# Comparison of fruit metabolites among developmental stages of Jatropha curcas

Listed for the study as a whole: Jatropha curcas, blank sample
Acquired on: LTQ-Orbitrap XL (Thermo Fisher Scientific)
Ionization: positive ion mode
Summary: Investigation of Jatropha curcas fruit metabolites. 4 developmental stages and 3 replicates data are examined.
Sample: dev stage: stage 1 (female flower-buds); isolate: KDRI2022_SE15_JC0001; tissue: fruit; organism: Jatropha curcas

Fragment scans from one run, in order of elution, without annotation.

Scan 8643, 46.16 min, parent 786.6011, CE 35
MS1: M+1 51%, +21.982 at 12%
Ion m/z      abundance
-------------------------
772.650      327
768.320      299
767.557      359
766.734      337
752.622      211
725.021      285
694.267      342
672.322      979
614.380      257
548.351      443
524.307      693
506.404      534
503.221      664
502.325      999

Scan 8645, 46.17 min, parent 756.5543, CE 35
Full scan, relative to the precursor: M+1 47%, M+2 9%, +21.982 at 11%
Ion m/z      abundance
-------------------------
739.556      100
738.488      603
737.416      999
720.271      176
719.363      77
697.315      139
696.221      72
643.805      165
574.899      120
500.217      308
496.237      273
488.546      87
487.310      81
478.279      328

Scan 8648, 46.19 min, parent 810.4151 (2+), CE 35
Ion m/z      abundance
-------------------------
1222.571     56
1221.482     77
1165.521     119
1164.431     184
1065.468     78
801.902      147
793.514      68
788.176      178
737.612      172
736.559      999
722.581      109
680.499      289
679.776      282
666.521      100

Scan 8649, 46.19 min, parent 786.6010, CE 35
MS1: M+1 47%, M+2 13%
Ion m/z      abundance
-------------------------
769.515      345
768.492      256
767.413      481
750.096      495
725.503      248
673.451      454
672.568      891
643.672      310
554.311      278
524.413      999
505.929      309
502.357      767
501.671      381
485.288      275

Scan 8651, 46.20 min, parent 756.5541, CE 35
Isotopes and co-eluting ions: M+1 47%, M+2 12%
Ion m/z      abundance
-------------------------
739.246      360
738.258      898
737.340      999
671.004      210
652.355      210
651.450      239
644.614      297
643.776      362
575.471      248
524.815      263
500.534      333
496.007      956
478.374      302
235.010      206

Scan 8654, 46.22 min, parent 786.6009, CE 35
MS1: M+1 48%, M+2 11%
Ion m/z      abundance
-------------------------
769.618      244
767.218      886
759.639      280
749.098      246
724.624      322
719.027      314
673.602      884
672.342      591
559.285      529
524.484      819
506.681      297
502.427      999
485.057      508
316.316      215

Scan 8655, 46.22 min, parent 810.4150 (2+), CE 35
Ion m/z      abundance
-------------------------
1222.602     108
1221.603     95
1165.441     179
1164.470     292
1066.459     100
1065.390     140
801.752      203
788.098      314
737.065      871
736.361      999
722.677      196
681.077      162
680.081      915
666.102      263

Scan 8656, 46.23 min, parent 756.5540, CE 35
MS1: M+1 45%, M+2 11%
Ion m/z      abundance
-------------------------
739.466      802
738.738      502
737.440      328
736.397      999
721.508      331
720.874      309
703.506      125
650.741      81
644.427      81
643.383      95
501.390      129
500.346      205
496.181      202
478.454      170

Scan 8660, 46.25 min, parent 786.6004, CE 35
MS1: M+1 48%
Ion m/z      abundance
-------------------------
769.894      175
768.573      454
767.386      604
766.317      221
743.595      330
731.486      237
727.925      172
696.958      190
695.664      186
672.453      282
603.163      238
524.302      478
502.378      999
448.397      254

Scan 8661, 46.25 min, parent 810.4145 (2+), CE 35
Ion m/z      abundance
-------------------------
1221.472     72
1166.506     50
1165.474     126
1164.430     177
1065.445     86
801.726      135
788.927      62
788.103      153
737.608      168
736.599      999
722.527      122
680.913      87
680.077      445
666.064      134

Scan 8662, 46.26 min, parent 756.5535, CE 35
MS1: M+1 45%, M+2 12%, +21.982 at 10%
Ion m/z      abundance
-------------------------
739.303      999
738.497      364
737.339      353
736.489      795
735.820      228
721.462      500
720.772      85
695.203      107
643.284      75
595.334      72
500.401      177
496.360      251
487.319      155
478.405      163

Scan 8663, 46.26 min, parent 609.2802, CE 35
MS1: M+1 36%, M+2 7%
Ion m/z      abundance
-------------------------
578.399      309
577.436      115
449.242      965
448.249      769
437.262      130
436.186      92
398.280      999
397.195      627
369.245      90
368.200      82
366.228      116
365.244      92
236.097      86
195.072      169

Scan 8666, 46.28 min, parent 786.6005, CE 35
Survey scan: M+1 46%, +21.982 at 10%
Ion m/z      abundance
-------------------------
766.245      310
740.404      236
727.149      248
674.546      215
672.579      598
604.483      207
559.690      208
524.317      688
520.431      282
506.552      202
503.274      251
502.233      999
486.511      213
448.329      394

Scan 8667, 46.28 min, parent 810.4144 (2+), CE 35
Ion m/z      abundance
-------------------------
1222.616     58
1221.544     76
1165.528     127
1164.449     183
1065.503     84
801.760      114
788.105      156
737.646      186
736.586      999
722.716      120
680.560      291
679.785      244
666.565      73
665.827      73

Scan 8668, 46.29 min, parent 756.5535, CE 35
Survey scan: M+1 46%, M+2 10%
Ion m/z      abundance
-------------------------
739.357      773
738.395      311
737.332      415
736.315      999
721.407      450
697.107      103
695.096      116
645.510      78
643.641      125
575.551      99
500.401      294
496.428      275
487.166      200
478.582      147

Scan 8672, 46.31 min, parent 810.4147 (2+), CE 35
Ion m/z      abundance
-------------------------
1222.540     46
1221.577     71
1165.505     100
1164.484     184
1065.432     81
801.727      118
793.125      63
788.020      154
737.524      201
736.564      999
722.651      126
681.051      94
680.049      470
666.153      131

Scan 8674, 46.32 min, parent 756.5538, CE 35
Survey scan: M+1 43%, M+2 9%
Ion m/z      abundance
-------------------------
739.676      133
738.784      703
737.375      373
736.281      999
721.449      68
720.818      68
718.918      57
695.540      112
645.514      107
643.430      62
501.201      109
500.061      207
496.353      174
421.260      68

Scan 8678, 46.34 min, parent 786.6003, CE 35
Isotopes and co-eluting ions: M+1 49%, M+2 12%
Ion m/z      abundance
-------------------------
769.184      219
768.361      379
767.474      214
766.236      220
759.680      345
727.274      289
672.605      719
645.447      195
553.782      243
548.313      199
524.274      641
506.384      342
502.217      999
485.078      364

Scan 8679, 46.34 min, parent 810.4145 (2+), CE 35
Ion m/z      abundance
-------------------------
1221.463     126
1165.524     179
1164.484     291
801.819      243
793.559      114
788.538      115
787.881      139
737.020      767
736.403      999
723.007      130
722.321      107
680.981      197
680.067      796
666.034      218

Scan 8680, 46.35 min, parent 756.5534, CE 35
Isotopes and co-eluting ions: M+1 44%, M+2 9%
Ion m/z      abundance
-------------------------
739.381      388
738.491      429
737.375      325
736.419      999
721.347      202
713.680      85
695.522      80
645.422      65
576.403      85
575.400      78
558.788      63
500.396      295
496.370      121
478.372      157

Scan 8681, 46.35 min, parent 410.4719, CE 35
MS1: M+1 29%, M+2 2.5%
Ion m/z      abundance
-------------------------
226.270      999
214.251      182
212.245      47
142.167      257

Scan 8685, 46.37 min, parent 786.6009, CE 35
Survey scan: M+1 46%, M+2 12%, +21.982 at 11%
Ion m/z      abundance
-------------------------
767.269      601
766.574      339
691.038      463
673.297      444
672.653      404
603.467      203
578.022      261
571.303      261
524.310      999
507.354      210
506.482      203
503.348      398
502.298      570
484.295      214

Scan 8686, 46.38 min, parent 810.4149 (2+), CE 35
Ion m/z      abundance
-------------------------
1221.517     125
1165.619     169
1164.606     302
1065.389     143
801.996      211
793.204      124
788.455      176
787.801      138
737.136      999
736.335      930
722.556      208
681.020      166
680.080      810
666.151      248

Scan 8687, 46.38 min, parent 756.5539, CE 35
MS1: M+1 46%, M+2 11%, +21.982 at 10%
Ion m/z      abundance
-------------------------
739.337      235
738.567      708
737.634      999
713.469      253
711.741      150
697.422      155
693.395      156
643.662      278
575.414      758
525.153      380
500.425      919
496.198      702
487.176      160
478.544      238

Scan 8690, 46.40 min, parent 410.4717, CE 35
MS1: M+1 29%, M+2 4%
Ion m/z      abundance
-------------------------
310.386      999
142.177      205

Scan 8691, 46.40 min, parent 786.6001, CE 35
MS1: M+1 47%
Ion m/z      abundance
-------------------------
769.984      458
768.857      526
768.213      788
761.973      473
727.906      503
673.633      482
672.249      467
559.415      655
554.111      903
524.193      749
506.488      458
503.356      612
502.331      999
485.380      654

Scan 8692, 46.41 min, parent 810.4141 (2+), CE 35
Ion m/z      abundance
-------------------------
1221.520     61
1165.524     107
1164.492     203
1065.441     84
801.802      122
793.162      58
788.508      85
787.847      107
737.632      173
736.631      999
722.713      126
680.905      73
680.072      520
666.135      149

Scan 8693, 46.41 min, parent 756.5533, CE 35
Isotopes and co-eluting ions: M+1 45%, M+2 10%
Ion m/z      abundance
-------------------------
739.448      183
738.564      446
737.255      999
714.482      221
712.047      146
709.696      172
697.308      162
643.411      313
529.614      199
500.307      414
496.238      376
478.341      304
445.303      152
421.023      175

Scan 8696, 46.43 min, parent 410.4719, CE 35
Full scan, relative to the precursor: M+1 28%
Ion m/z      abundance
-------------------------
226.274      999
212.224      50
142.134      238

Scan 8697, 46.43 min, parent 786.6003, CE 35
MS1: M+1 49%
Ion m/z      abundance
-------------------------
769.910      303
767.045      199
759.384      341
743.274      264
739.136      231
673.413      255
672.523      460
525.336      237
524.220      647
507.522      330
503.404      245
502.208      999
461.453      264
383.243      180

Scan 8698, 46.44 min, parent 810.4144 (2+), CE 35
Ion m/z      abundance
-------------------------
1222.482     61
1221.394     63
1165.526     127
1164.447     202
1065.479     72
802.070      119
793.486      71
788.080      184
737.435      144
736.594      999
722.601      116
680.625      302
679.766      263
666.058      111

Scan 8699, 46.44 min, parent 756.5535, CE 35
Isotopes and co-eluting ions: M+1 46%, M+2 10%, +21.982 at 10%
Ion m/z      abundance
-------------------------
739.166      510
738.468      493
737.350      999
714.656      331
713.388      391
644.700      199
643.420      278
575.710      209
573.433      313
525.108      642
500.398      807
496.320      963
478.440      287
377.143      167

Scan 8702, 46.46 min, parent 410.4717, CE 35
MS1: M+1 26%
Ion m/z      abundance
-------------------------
341.969      58
226.230      999
142.174      258

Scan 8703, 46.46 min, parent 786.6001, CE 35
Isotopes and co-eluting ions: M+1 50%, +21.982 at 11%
Ion m/z      abundance
-------------------------
766.769      532
753.964      210
731.537      331
727.533      220
714.639      220
673.586      221
672.502      307
644.713      222
524.427      716
506.135      376
502.380      999
485.221      431
473.307      225
447.473      345

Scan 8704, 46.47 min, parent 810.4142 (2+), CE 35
Ion m/z      abundance
-------------------------
1221.406     73
1165.472     114
1164.465     225
1065.369     84
801.814      148
793.512      66
788.125      190
737.507      194
736.566      999
722.635      146
680.519      284
679.778      237
666.595      82
665.846      68

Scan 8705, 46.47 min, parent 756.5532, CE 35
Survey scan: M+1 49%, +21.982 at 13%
Ion m/z      abundance
-------------------------
738.879      999
737.557      517
720.422      120
714.421      103
713.511      321
688.527      100
643.718      124
525.153      200
500.388      506
496.283      441
478.285      451
441.219      98
378.313      112
377.128      144

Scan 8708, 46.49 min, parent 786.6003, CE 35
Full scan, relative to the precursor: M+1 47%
Ion m/z      abundance
-------------------------
769.433      635
768.515      661
767.584      280
766.168      453
727.619      376
726.989      559
713.938      336
673.387      292
672.495      836
603.404      247
524.319      999
506.559      332
502.371      869
485.188      289

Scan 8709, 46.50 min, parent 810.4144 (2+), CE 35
Ion m/z      abundance
-------------------------
1221.430     149
1165.512     204
1164.468     314
1065.439     129
802.015      156
788.613      143
787.818      132
737.039      875
736.366      999
722.671      208
681.113      170
680.418      399
679.813      436
666.105      218

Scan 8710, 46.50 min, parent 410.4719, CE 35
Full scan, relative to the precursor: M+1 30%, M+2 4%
Ion m/z      abundance
-------------------------
341.928      50
226.245      999

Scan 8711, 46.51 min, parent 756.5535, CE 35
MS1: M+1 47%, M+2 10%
Ion m/z      abundance
-------------------------
739.078      566
738.412      229
737.252      999
714.654      255
697.266      174
643.956      186
628.728      139
570.350      109
524.965      322
500.492      861
496.305      335
478.205      219
377.341      168
268.830      136

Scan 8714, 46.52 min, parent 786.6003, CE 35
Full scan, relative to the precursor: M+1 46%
Ion m/z      abundance
-------------------------
769.027      431
767.607      321
766.620      292
731.501      417
728.048      271
673.312      337
672.531      416
564.912      322
524.402      610
520.605      337
506.654      252
502.416      999
484.305      247
449.344      256

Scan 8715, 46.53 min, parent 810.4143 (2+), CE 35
Ion m/z      abundance
-------------------------
1222.508     56
1221.526     84
1165.493     124
1164.487     181
1065.391     87
801.766      154
788.101      172
737.496      200
736.562      999
722.579      127
680.519      313
679.792      289
666.553      70
665.865      79

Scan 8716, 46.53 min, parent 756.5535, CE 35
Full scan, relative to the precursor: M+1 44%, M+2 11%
Ion m/z      abundance
-------------------------
745.694      128
739.432      310
738.746      372
737.395      615
736.291      999
714.486      116
713.569      465
643.250      103
548.285      118
525.174      171
500.294      316
496.256      384
478.462      128
443.068      147

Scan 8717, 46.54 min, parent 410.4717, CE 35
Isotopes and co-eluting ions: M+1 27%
Ion m/z      abundance
-------------------------
313.466      57
312.377      999
310.417      346
226.292      306
142.224      62

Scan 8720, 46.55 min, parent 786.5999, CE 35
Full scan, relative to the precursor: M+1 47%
Ion m/z      abundance
-------------------------
769.553      525
768.817      282
767.494      999
731.354      262
727.306      275
725.297      291
672.508      199
606.285      153
603.452      290
524.409      650
506.512      574
503.443      234
502.482      599
403.476      198

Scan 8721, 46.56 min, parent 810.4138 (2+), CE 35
Ion m/z      abundance
-------------------------
1222.527     70
1221.468     65
1165.556     129
1164.498     164
1065.452     71
801.787      136
788.109      164
737.532      199
736.592      999
722.668      146
681.102      92
680.098      529
666.684      64
665.843      81

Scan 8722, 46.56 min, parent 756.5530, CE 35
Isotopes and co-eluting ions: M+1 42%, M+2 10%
Ion m/z      abundance
-------------------------
739.166      532
738.412      208
737.362      474
736.427      999
714.417      136
713.413      230
697.335      159
695.633      110
645.490      212
643.554      121
525.329      248
500.291      274
496.505      215
478.201      158

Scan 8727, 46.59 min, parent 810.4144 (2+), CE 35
Ion m/z      abundance
-------------------------
1221.487     69
1165.457     96
1164.477     184
1065.477     83
801.684      142
788.151      177
737.596      188
736.602      999
723.134      84
722.335      66
681.083      123
680.065      496
666.579      71
665.871      92

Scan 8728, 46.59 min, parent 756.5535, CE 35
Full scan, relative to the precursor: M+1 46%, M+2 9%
Ion m/z      abundance
-------------------------
739.532      262
738.651      283
737.422      672
736.338      999
735.303      128
714.525      181
713.549      502
645.499      195
573.465      190
558.550      122
524.786      195
500.193      359
496.233      129
377.259      139

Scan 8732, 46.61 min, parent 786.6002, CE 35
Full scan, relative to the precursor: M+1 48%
Ion m/z      abundance
-------------------------
768.842      418
767.726      348
727.644      436
673.459      372
672.482      361
623.050      279
603.576      420
568.306      280
559.312      568
524.441      537
506.232      376
503.416      332
502.244      999
484.264      287

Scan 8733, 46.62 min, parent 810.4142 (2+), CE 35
Ion m/z      abundance
-------------------------
1221.524     75
1165.505     110
1164.472     187
1065.416     74
801.728      121
788.620      89
787.870      78
737.546      206
736.546      999
722.332      80
680.524      288
679.790      275
666.528      88
665.740      70

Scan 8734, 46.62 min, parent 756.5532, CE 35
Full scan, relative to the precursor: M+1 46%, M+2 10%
Ion m/z      abundance
-------------------------
739.310      404
738.447      346
737.402      718
736.301      999
714.753      83
713.903      133
697.370      74
695.216      89
645.561      147
643.381      298
575.523      109
525.141      83
500.235      234
496.211      89

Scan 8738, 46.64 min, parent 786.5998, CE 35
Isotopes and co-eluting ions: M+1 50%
Ion m/z      abundance
-------------------------
768.782      632
767.934      724
766.955      777
762.739      341
739.364      356
728.336      285
727.200      332
673.661      441
645.378      372
525.440      327
524.426      873
506.461      924
502.269      999
486.217      381

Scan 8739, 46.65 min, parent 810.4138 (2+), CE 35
Ion m/z      abundance
-------------------------
1221.536     66
1165.454     129
1164.413     183
1065.448     83
801.784      139
788.634      76
787.808      100
737.521      189
736.575      999
722.624      126
680.507      208
679.873      305
666.557      84
665.807      67

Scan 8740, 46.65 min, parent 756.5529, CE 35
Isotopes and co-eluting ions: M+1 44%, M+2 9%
Ion m/z      abundance
-------------------------
738.991      645
737.636      231
736.491      999
714.450      96
713.342      86
645.681      137
644.859      195
643.424      187
525.219      99
501.607      89
500.540      185
496.487      204
478.295      177
377.335      104

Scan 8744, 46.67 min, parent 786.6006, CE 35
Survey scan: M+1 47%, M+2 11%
Ion m/z      abundance
-------------------------
768.398      999
767.438      341
766.428      321
731.278      340
726.619      425
672.357      450
603.439      358
570.734      375
524.616      923
506.393      389
503.236      300
502.374      721
486.162      358
485.359      300

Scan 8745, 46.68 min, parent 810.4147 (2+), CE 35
Ion m/z      abundance
-------------------------
1221.488     68
1165.515     122
1164.439     189
1065.425     88
802.003      124
793.619      61
788.105      151
737.532      222
736.581      999
722.633      124
681.098      86
680.116      506
666.507      91
665.898      83

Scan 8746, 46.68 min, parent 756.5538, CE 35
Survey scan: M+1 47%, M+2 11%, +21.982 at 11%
Ion m/z      abundance
-------------------------
739.400      417
738.486      519
737.206      509
736.303      999
721.190      63
719.336      217
713.724      81
696.881      90
643.344      192
557.711      70
525.186      110
500.324      165
496.209      154
478.347      157

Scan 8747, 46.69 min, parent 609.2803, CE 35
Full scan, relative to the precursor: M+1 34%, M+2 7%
Ion m/z      abundance
-------------------------
578.332      367
577.198      84
449.231      999
448.215      823
437.123      160
436.161      144
398.234      994
397.247      780
369.179      104
368.103      104
366.251      138
365.278      112
196.121      83
195.055      212

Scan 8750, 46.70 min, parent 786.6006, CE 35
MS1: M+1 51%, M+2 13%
Ion m/z      abundance
-------------------------
767.768      184
766.206      165
731.396      316
725.440      152
675.467      145
672.868      400
611.374      185
604.585      181
603.652      206
554.868      227
524.382      999
506.502      340
502.377      759
485.150      144

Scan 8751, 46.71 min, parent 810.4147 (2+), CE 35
Ion m/z      abundance
-------------------------
1221.483     77
1165.483     95
1164.385     177
1065.546     69
801.767      128
788.437      78
787.771      88
736.769      999
736.086      69
722.664      132
681.107      86
680.101      465
666.525      81
665.826      60

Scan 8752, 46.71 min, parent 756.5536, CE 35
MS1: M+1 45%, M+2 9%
Ion m/z      abundance
-------------------------
739.299      285
738.676      473
737.386      343
736.376      999
713.785      105
696.869      112
645.410      121
644.492      93
616.483      69
573.498      77
524.935      141
500.345      357
496.381      140
478.340      269

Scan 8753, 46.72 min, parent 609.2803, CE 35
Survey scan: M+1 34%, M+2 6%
Ion m/z      abundance
-------------------------
578.250      332
577.348      67
449.212      999
448.239      723
437.229      126
436.173      103
398.238      996
397.242      662
369.281      89
368.246      79
366.238      126
365.220      92
236.130      76
195.161      177

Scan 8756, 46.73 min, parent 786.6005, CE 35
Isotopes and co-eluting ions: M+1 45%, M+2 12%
Ion m/z      abundance
-------------------------
769.531      314
767.885      758
766.627      396
749.220      286
731.256      250
727.439      616
675.706      245
672.436      757
548.355      254
524.368      892
520.277      470
506.398      534
502.361      999
485.399      458

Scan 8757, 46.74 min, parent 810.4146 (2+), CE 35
Ion m/z      abundance
-------------------------
1221.439     74
1165.500     103
1164.450     196
1065.416     70
801.724      148
793.543      61
788.049      163
737.546      210
736.567      999
722.601      125
680.521      327
679.800      274
666.514      93
665.836      68

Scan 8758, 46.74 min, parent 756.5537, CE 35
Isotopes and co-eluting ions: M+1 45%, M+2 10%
Ion m/z      abundance
-------------------------
739.152      355
738.285      213
737.400      514
736.371      999
735.725      90
697.337      74
645.453      102
643.247      72
573.537      82
525.101      142
501.318      107
500.379      171
496.387      241
478.422      169

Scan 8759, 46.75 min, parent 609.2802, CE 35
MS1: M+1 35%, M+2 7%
Ion m/z      abundance
-------------------------
578.315      313
577.437      84
449.270      999
448.232      681
437.175      118
436.232      100
398.258      979
397.265      648
369.315      80
368.371      92
366.274      123
365.212      84
236.216      72
195.107      174

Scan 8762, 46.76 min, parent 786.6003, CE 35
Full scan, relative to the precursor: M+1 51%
Ion m/z      abundance
-------------------------
767.921      338
766.817      192
727.346      216
723.459      204
673.559      178
672.598      410
644.298      163
525.275      168
524.408      999
520.181      153
506.479      454
503.530      244
502.368      637
304.055      145

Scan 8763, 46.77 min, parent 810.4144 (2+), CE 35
Ion m/z      abundance
-------------------------
1165.459     186
1164.468     296
1065.371     121
801.780      216
788.629      210
787.810      150
737.548      280
736.909      772
736.301      999
722.593      232
680.557      468
679.857      588
666.537      163
665.823      141

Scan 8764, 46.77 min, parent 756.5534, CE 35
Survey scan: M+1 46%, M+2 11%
Ion m/z      abundance
-------------------------
739.379      290
738.350      308
737.331      488
736.387      999
713.729      121
645.441      99
553.798      115
525.129      254
502.679      87
501.269      91
500.445      244
496.419      269
478.490      148
477.787      126

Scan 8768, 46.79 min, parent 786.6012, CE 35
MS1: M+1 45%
Ion m/z      abundance
-------------------------
767.912      221
766.665      537
727.618      314
726.653      220
675.345      277
673.385      376
672.566      406
559.629      251
524.458      999
520.763      379
506.379      872
503.555      350
502.439      640
485.144      427

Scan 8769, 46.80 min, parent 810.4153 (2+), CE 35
Ion m/z      abundance
-------------------------
1221.525     148
1165.504     153
1164.496     307
1065.373     111
801.796      236
793.110      112
788.076      228
737.145      892
736.347      999
723.202      139
680.484      519
679.854      406
666.554      119
665.867      137

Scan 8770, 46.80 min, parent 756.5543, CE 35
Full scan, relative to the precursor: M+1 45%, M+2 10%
Ion m/z      abundance
-------------------------
739.120      331
738.347      185
737.300      480
736.387      999
720.688      103
697.437      172
645.462      138
643.484      278
574.343      121
525.379      98
524.687      104
500.383      307
496.486      192
478.525      94

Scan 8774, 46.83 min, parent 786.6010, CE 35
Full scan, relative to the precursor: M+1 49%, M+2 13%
Ion m/z      abundance
-------------------------
768.405      719
766.093      475
728.467      621
727.239      937
672.649      772
564.723      457
564.037      856
554.873      640
524.486      999
520.058      453
506.493      571
502.566      916
485.442      606
417.152      432

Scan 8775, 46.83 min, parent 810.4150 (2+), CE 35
Ion m/z      abundance
-------------------------
1221.503     120
1165.525     201
1164.501     317
1065.386     111
801.874      236
793.624      133
788.581      158
787.860      160
737.070      941
736.351      999
723.035      138
681.112      152
680.093      813
666.071      228

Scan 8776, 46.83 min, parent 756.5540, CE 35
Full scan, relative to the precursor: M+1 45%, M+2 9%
Ion m/z      abundance
-------------------------
739.013      999
737.486      533
736.363      723
732.369      111
695.212      138
645.557      108
644.862      170
554.196      189
545.481      112
525.139      113
500.462      471
496.455      195
479.269      107
478.525      198

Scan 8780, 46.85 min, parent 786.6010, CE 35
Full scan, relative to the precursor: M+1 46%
Ion m/z      abundance
-------------------------
769.512      382
768.397      541
766.392      275
759.815      201
673.594      194
672.546      280
524.304      709
507.651      282
506.547      367
503.322      222
502.315      999
486.489      192
483.972      332
447.278      197

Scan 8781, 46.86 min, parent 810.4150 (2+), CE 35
Ion m/z      abundance
-------------------------
1221.464     104
1165.506     180
1164.436     287
1065.449     116
802.027      163
788.598      121
787.879      145
737.086      999
736.294      813
723.227      109
722.371      118
680.942      128
680.052      796
666.129      210

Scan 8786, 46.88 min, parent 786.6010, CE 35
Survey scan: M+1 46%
Ion m/z      abundance
-------------------------
769.544      287
767.506      588
696.735      369
673.579      355
672.464      584
604.491      325
558.439      355
524.414      839
506.474      619
503.481      290
502.568      999
486.552      363
485.238      288
448.305      377

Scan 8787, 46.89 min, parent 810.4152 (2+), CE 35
Ion m/z      abundance
-------------------------
1221.491     64
1165.553     138
1164.447     195
1066.545     56
1065.390     70
801.766      147
793.614      65
788.068      154
737.615      161
736.596      999
722.674      129
680.617      278
679.820      284
666.011      120

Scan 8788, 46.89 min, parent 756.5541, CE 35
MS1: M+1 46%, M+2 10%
Ion m/z      abundance
-------------------------
739.301      307
738.539      431
737.405      392
736.288      999
696.390      85
644.606      99
643.668      67
573.568      84
518.215      63
500.332      184
497.373      80
496.403      254
478.506      212
345.391      63

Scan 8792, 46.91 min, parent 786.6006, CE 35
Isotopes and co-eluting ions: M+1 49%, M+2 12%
Ion m/z      abundance
-------------------------
769.396      267
768.351      526
767.206      593
727.355      639
673.512      247
603.539      333
575.361      198
524.214      810
507.346      257
505.919      440
502.388      999
485.221      206
484.473      195
303.147      206

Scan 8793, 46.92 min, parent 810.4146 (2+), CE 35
Ion m/z      abundance
-------------------------
1221.500     119
1165.502     168
1164.496     276
1065.490     130
802.088      160
793.529      100
788.668      185
787.870      152
737.096      999
736.306      764
722.637      186
680.530      482
679.786      409
666.080      196

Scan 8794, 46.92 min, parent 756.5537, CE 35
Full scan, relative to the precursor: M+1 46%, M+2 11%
Ion m/z      abundance
-------------------------
739.336      180
738.568      128
737.479      447
736.350      999
721.534      79
719.342      85
714.251      59
645.714      112
643.518      82
642.220      65
575.311      71
557.123      65
500.355      296
496.447      167

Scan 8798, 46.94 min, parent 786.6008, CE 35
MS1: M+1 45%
Ion m/z      abundance
-------------------------
770.974      249
769.504      231
768.553      342
767.424      441
728.271      191
727.179      619
674.520      190
673.485      480
672.595      419
643.275      335
524.271      731
506.174      227
502.326      999
450.064      207

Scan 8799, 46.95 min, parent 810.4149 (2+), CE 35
Ion m/z      abundance
-------------------------
1222.552     54
1221.506     77
1165.466     119
1164.434     177
1065.443     82
801.731      151
793.579      58
788.113      143
737.587      183
736.607      999
722.621      147
681.009      105
680.054      519
666.087      135

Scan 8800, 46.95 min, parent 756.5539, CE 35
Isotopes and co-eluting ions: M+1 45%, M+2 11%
Ion m/z      abundance
-------------------------
739.416      346
738.462      405
737.474      799
736.272      999
720.747      84
719.244      184
644.502      193
643.358      117
576.179      85
525.338      103
500.291      253
496.306      321
481.462      103
478.660      230

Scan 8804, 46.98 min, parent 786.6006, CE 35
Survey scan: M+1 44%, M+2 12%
Ion m/z      abundance
-------------------------
768.448      444
767.609      336
766.420      313
673.405      316
672.331      469
656.137      289
603.374      468
548.337      373
524.304      999
507.319      419
506.109      485
503.273      679
502.343      839
485.448      341

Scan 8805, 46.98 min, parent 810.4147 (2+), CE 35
Ion m/z      abundance
-------------------------
1221.471     151
1165.474     197
1164.407     285
801.820      262
788.525      162
787.825      136
737.121      927
736.345      999
723.077      118
722.282      125
680.492      490
679.850      415
666.559      111
665.883      125

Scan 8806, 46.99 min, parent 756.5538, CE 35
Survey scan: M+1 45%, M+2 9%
Ion m/z      abundance
-------------------------
739.319      156
738.610      364
737.415      866
736.370      999
735.721      174
697.257      106
696.308      78
643.480      145
640.681      152
545.450      95
500.504      265
497.294      89
496.309      166
478.125      232

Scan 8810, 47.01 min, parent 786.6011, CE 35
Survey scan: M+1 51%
Ion m/z      abundance
-------------------------
767.622      336
759.438      268
753.090      294
730.967      260
728.219      250
672.645      602
645.588      249
598.507      236
559.606      409
553.421      328
524.362      475
503.504      474
502.447      999
485.499      373
